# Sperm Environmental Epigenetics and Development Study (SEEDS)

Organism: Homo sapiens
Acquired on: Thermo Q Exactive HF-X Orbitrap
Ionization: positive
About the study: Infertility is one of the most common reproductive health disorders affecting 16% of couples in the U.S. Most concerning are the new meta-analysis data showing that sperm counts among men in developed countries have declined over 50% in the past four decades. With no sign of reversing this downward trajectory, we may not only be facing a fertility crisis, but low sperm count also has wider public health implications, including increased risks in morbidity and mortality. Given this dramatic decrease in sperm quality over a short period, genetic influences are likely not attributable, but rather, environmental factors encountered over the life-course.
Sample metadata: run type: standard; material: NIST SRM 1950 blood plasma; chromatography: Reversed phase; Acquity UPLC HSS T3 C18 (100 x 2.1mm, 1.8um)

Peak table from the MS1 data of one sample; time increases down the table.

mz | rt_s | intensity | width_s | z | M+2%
93.0911 | 186 | 1.2e5 | 23 | - | -
119.9808 | 186 | 1.0e5 | 6 | - | -
84.9598 | 187 | 1.1e7 | 9 | 1 | -
161.0122 | 187 | 2.9e6 | 27 | - | -
99.0418 | 187 | 1.4e6 | 353 | - | -
119.0191 | 187 | 1.1e6 | 195 | - | -
128.0820 | 187 | 1.6e5 | 15 | - | -
166.0476 | 189 | 2.7e5 | 6 | - | -
151.0453 | 189 | 1.4e5 | 21 | - | -
173.0786 | 190 | 7.0e6 | 5 | - | -
127.0504 | 190 | 1.4e6 | 6 | - | -
91.0948 | 190 | 1.5e5 | 76 | - | -
242.9292 | 190 | 1.4e5 | 71 | - | -
110.0602 | 192 | 2.2e6 | 6 | - | -
120.0446 | 192 | 8.0e5 | 8 | - | -
108.0444 | 192 | 2.2e5 | 36 | - | -
154.1228 | 192 | 1.3e5 | 14 | - | -
262.9162 | 192 | 1.2e5 | 8 | - | -
211.1442 | 193 | 1.9e5 | 174 | - | -
163.9735 | 193 | 1.8e5 | 17 | - | -
126.0276 | 193 | 1.6e5 | 75 | - | -
141.0546 | 195 | 2.6e5 | 73 | - | -
164.9886 | 195 | 1.8e5 | 9 | - | -
82.0264 | 195 | 1.7e5 | 72 | - | -
309.2036 | 195 | 1.6e5 | 40 | - | -
163.9808 | 195 | 1.5e5 | 35 | - | -
87.9607 | 195 | 1.3e5 | 32 | - | -
297.0460 | 195 | 1.3e5 | 15 | - | -
147.1130 | 195 | 1.3e5 | 24 | - | -
87.0999 | 195 | 1.1e5 | 8 | - | -
159.0133 | 196 | 5.9e6 | 186 | - | -
236.9905 | 196 | 5.7e5 | 311 | - | -
198.9850 | 196 | 5.3e5 | 298 | - | -
160.0132 | 196 | 4.6e5 | 227 | - | -
176.1283 | 196 | 3.8e5 | 27 | - | -
179.9920 | 196 | 2.6e5 | 127 | - | -
140.1153 | 196 | 2.1e5 | 318 | - | -
143.0705 | 196 | 1.8e5 | 17 | - | -
209.0108 | 196 | 1.6e5 | 38 | - | -
241.0379 | 196 | 1.4e5 | 44 | - | -
149.0123 | 198 | 9.6e6 | 30 | - | -
218.9800 | 198 | 2.1e5 | 186 | - | -
206.9880 | 198 | 1.5e5 | 29 | - | -
118.9820 | 199 | 1.6e5 | 27 | - | -
95.0492 | 202 | 9.8e6 | 4 | - | -
141.0523 | 202 | 9.2e6 | 5 | - | -
91.0543 | 202 | 8.5e6 | 4 | - | -
104.0576 | 202 | 6.5e6 | 4 | - | -
167.0836 | 202 | 5.0e6 | 4 | - | -
210.0502 | 202 | 4.8e6 | 4 | - | -
93.0700 | 202 | 4.2e6 | 4 | - | -
167.0563 | 202 | 3.2e6 | 4 | - | -
94.0414 | 202 | 3.1e6 | 4 | - | -
109.0649 | 202 | 2.7e6 | 4 | - | -
135.0805 | 202 | 1.8e6 | 4 | - | -
105.0700 | 202 | 1.6e6 | 7 | - | -
79.0543 | 202 | 1.5e6 | 5 | - | -
148.0970 | 202 | 2.6e5 | 292 | - | -
182.9903 | 202 | 1.9e5 | 37 | - | -
139.0754 | 202 | 1.7e5 | 8 | - | -
120.0781 | 203 | 4.2e6 | 5 | - | -
128.0456 | 203 | 3.4e5 | 347 | - | -
127.0750 | 203 | 2.4e5 | 30 | - | -
155.0816 | 203 | 2.1e5 | 13 | - | -
139.0367 | 205 | 8.8e5 | 11 | - | -
158.0171 | 205 | 6.3e5 | 219 | - | -
185.0128 | 205 | 2.0e5 | 194 | - | -
106.9791 | 205 | 1.8e5 | 98 | - | -
184.9956 | 205 | 1.8e5 | 13 | - | -
181.0719 | 205 | 1.4e5 | 19 | - | -
161.0122 | 206 | 2.9e6 | 11 | - | -
187.0082 | 206 | 1.7e6 | 264 | - | -
153.0072 | 206 | 8.9e5 | 226 | - | -
126.0551 | 206 | 8.1e5 | 12 | - | -
106.0265 | 206 | 4.7e5 | 290 | - | -
127.0868 | 206 | 1.8e5 | 61 | - | -
221.9822 | 206 | 1.7e5 | 17 | - | -
369.3517 | 206 | 1.5e5 | 18 | - | -
118.0864 | 208 | 5.9e6 | 744 | - | -
241.9540 | 208 | 1.0e6 | 567 | - | -
157.0180 | 208 | 6.2e5 | 220 | - | -
259.9646 | 208 | 3.5e5 | 165 | - | -
119.0217 | 208 | 2.4e5 | 144 | - | -
160.0165 | 208 | 2.2e5 | 124 | - | -
159.0653 | 208 | 1.4e5 | 21 | - | -
100.0756 | 209 | 3.2e6 | 6 | - | -
143.0341 | 209 | 1.6e6 | 64 | - | -
135.9819 | 209 | 6.0e5 | 159 | - | -
149.9721 | 209 | 4.6e5 | 733 | - | -
231.9697 | 209 | 3.9e5 | 166 | - | -
106.9639 | 209 | 3.0e5 | 51 | - | -
112.0391 | 209 | 2.1e5 | 6 | - | -
82.0264 | 209 | 1.6e5 | 120 | - | -
313.1434 | 209 | 1.3e5 | 11 | - | -
152.0708 | 211 | 1.9e6 | 6 | - | -
192.1384 | 211 | 1.9e5 | 39 | - | -
101.0792 | 212 | 2.8e6 | 5 | - | -
143.0694 | 212 | 2.8e5 | 12 | - | -
159.1129 | 212 | 1.4e5 | 17 | - | -
102.9478 | 212 | 1.2e5 | 32 | - | -
190.9964 | 214 | 1.4e5 | 14 | - | -
127.0504 | 215 | 4.5e5 | 68 | - | -
120.0200 | 215 | 1.6e5 | 97 | - | -
161.0963 | 215 | 1.4e5 | 23 | - | -
117.1024 | 215 | 1.3e5 | 15 | - | -
72.0445 | 215 | 1.3e5 | 44 | - | -
154.0485 | 215 | 1.2e5 | 9 | - | -
120.9790 | 217 | 4.8e5 | 80 | - | -
143.0694 | 217 | 2.3e5 | 28 | - | -
152.9731 | 217 | 1.5e5 | 23 | - | -
182.9906 | 217 | 1.3e5 | 11 | - | -
107.0524 | 217 | 1.3e5 | 12 | - | -
87.0999 | 217 | 1.2e5 | 18 | - | -
232.1545 | 218 | 6.5e6 | 5 | - | -
166.9850 | 218 | 3.5e6 | 49 | - | -
127.0391 | 218 | 1.5e6 | 17 | - | -
122.0966 | 218 | 1.1e6 | 62 | - | -
181.0021 | 218 | 4.2e5 | 221 | - | -
89.9626 | 218 | 1.8e5 | 47 | - | -
142.0500 | 218 | 1.5e5 | 131 | - | -
153.9673 | 218 | 1.4e5 | 15 | - | -
193.0289 | 218 | 1.4e5 | 15 | - | -
201.0238 | 218 | 1.4e5 | 17 | - | -
122.0578 | 221 | 8.2e6 | 6 | - | -
157.0837 | 221 | 1.8e6 | 6 | - | -
225.0733 | 221 | 1.9e5 | 17 | - | -
134.1177 | 223 | 9.2e6 | 42 | - | -
168.0632 | 223 | 3.5e6 | 5 | - | -
174.1279 | 223 | 1.3e5 | 21 | - | -
297.0462 | 223 | 1.3e5 | 18 | - | -
108.9594 | 223 | 1.2e5 | 17 | - | -
155.0316 | 224 | 5.9e5 | 6 | - | -
221.0897 | 224 | 4.3e5 | 8 | - | -
199.1079 | 224 | 4.2e5 | 6 | - | -
126.0276 | 224 | 1.8e5 | 57 | - | -
137.0296 | 224 | 1.2e5 | 32 | - | -
166.0481 | 224 | 1.1e5 | 11 | - | -
232.1544 | 226 | 9.1e6 | 6 | - | -
248.9673 | 226 | 1.6e5 | 143 | - | -
154.0481 | 226 | 1.4e5 | 9 | - | -
161.0122 | 228 | 2.9e6 | 11 | - | -
328.1391 | 228 | 4.5e5 | 5 | - | -
164.9887 | 228 | 2.7e5 | 34 | - | -
163.9805 | 228 | 2.0e5 | 46 | - | -
104.9483 | 228 | 1.3e5 | 28 | - | -
141.0546 | 228 | 1.2e5 | 12 | - | -
138.0915 | 228 | 1.1e5 | 8 | - | -
175.9885 | 229 | 1.4e6 | 264 | - | -
195.0630 | 229 | 1.2e6 | 8 | - | -
143.0541 | 229 | 4.2e5 | 198 | - | -
155.0703 | 229 | 2.6e5 | 15 | - | -
154.0498 | 229 | 2.3e5 | 15 | - | -
181.0480 | 229 | 2.1e5 | 88 | - | -
217.0159 | 229 | 1.9e5 | 15 | - | -
192.0326 | 229 | 1.3e5 | 21 | - | -
160.9602 | 229 | 1.2e5 | 15 | - | -
185.0786 | 231 | 4.8e5 | 5 | - | -
138.9896 | 232 | 4.1e5 | 397 | - | -
239.0586 | 232 | 1.5e5 | 12 | - | -
369.3516 | 232 | 1.3e5 | 21 | - | -
127.0391 | 234 | 1.4e6 | 11 | - | -
113.0230 | 234 | 2.2e5 | 8 | - | -
137.9919 | 234 | 1.2e5 | 41 | - | -
107.0524 | 234 | 1.1e5 | 8 | - | -
141.0523 | 235 | 4.1e6 | 6 | - | -
203.0227 | 235 | 1.2e6 | 5 | - | -
218.9951 | 235 | 1.0e6 | 5 | - | -
111.0806 | 235 | 1.6e5 | 8 | - | -
146.0602 | 235 | 1.4e5 | 9 | - | -
158.1177 | 237 | 2.3e5 | 150 | - | -
134.1177 | 238 | 9.5e6 | 21 | - | -
196.0030 | 238 | 7.4e6 | 62 | - | -
152.0706 | 238 | 6.6e6 | 6 | - | -
145.0497 | 238 | 2.2e6 | 11 | - | -
121.0286 | 238 | 8.1e5 | 5 | - | -
164.9876 | 238 | 3.6e5 | 46 | - | -
150.0537 | 238 | 2.0e5 | 12 | - | -
139.0504 | 238 | 2.0e5 | 57 | - | -
155.0817 | 238 | 1.7e5 | 29 | - | -
297.0461 | 238 | 1.4e5 | 24 | - | -
148.0394 | 238 | 1.3e5 | 17 | - | -
209.9822 | 238 | 1.3e5 | 12 | - | -
147.9658 | 238 | 1.1e5 | 11 | - | -
166.9850 | 240 | 4.5e6 | 20 | - | -
110.0602 | 240 | 2.2e6 | 6 | - | -
125.0711 | 240 | 5.1e5 | 20 | - | -
108.0443 | 240 | 4.4e5 | 9 | - | -
162.0157 | 240 | 1.4e5 | 35 | - | -
146.1177 | 241 | 1.4e6 | 6 | - | -
166.0863 | 241 | 5.9e5 | 14 | - | -
143.0704 | 243 | 2.3e5 | 37 | - | -
155.1068 | 243 | 1.1e5 | 17 | - | -
154.0840 | 244 | 1.4e6 | 56 | - | -
127.0391 | 244 | 1.3e6 | 6 | - | -
134.9946 | 244 | 2.4e5 | 15 | - | -
149.0158 | 244 | 1.9e5 | 11 | - | -
134.9995 | 244 | 1.6e5 | 18 | - | -
159.1130 | 244 | 1.3e5 | 9 | - | -
123.0442 | 246 | 8.1e5 | 17 | - | -
117.1024 | 247 | 1.4e5 | 15 | - | -
